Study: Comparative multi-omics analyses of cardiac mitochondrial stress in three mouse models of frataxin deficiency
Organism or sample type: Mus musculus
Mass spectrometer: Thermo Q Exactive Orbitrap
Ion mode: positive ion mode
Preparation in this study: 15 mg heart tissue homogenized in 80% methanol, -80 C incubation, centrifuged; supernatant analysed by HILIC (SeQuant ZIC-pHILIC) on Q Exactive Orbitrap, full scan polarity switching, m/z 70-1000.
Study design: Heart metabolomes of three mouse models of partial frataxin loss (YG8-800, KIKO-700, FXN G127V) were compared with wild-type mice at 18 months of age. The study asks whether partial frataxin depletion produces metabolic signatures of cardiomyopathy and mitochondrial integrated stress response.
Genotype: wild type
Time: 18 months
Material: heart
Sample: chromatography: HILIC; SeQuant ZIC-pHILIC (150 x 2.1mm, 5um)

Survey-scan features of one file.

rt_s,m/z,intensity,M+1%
23,171.149,1.3e6,-
45,114.066,1.3e6,-
45,171.149,1.2e6,-
46,114.091,1.1e6,-
68,171.149,1.0e6,-
73,114.091,1.1e6,-
74,136.062,5.2e5,-
80,118.086,9.2e5,-
81,114.066,1.2e6,-
81,171.149,1.0e6,-
82,130.159,7.1e5,-
84,95.060,6.5e5,-
86,124.087,7.5e5,-
88,83.060,2.5e6,-
93,114.091,9.7e5,-
95,74.096,8.2e5,5
95,95.060,7.4e5,-
97,83.060,2.5e6,-
103,158.154,5.3e5,-
108,83.060,3.6e6,-
111,393.285,1.1e7,23
111,376.258,4.0e6,22
111,434.312,8.2e5,25
117,83.060,4.5e6,-
117,485.358,5.4e5,31
120,288.252,2.1e6,18
120,316.211,7.3e5,18
121,613.350,1.5e6,-
121,309.226,6.8e5,-
123,118.086,5.6e5,-
123,326.253,5.3e5,-
125,81.045,2.0e6,-
125,114.066,1.3e6,-
125,614.354,6.2e5,-
125,238.122,5.9e5,-
126,251.185,3.0e6,15
126,240.079,5.0e5,-
127,238.099,5.7e8,14
127,83.060,6.6e6,-
127,220.088,3.7e6,14
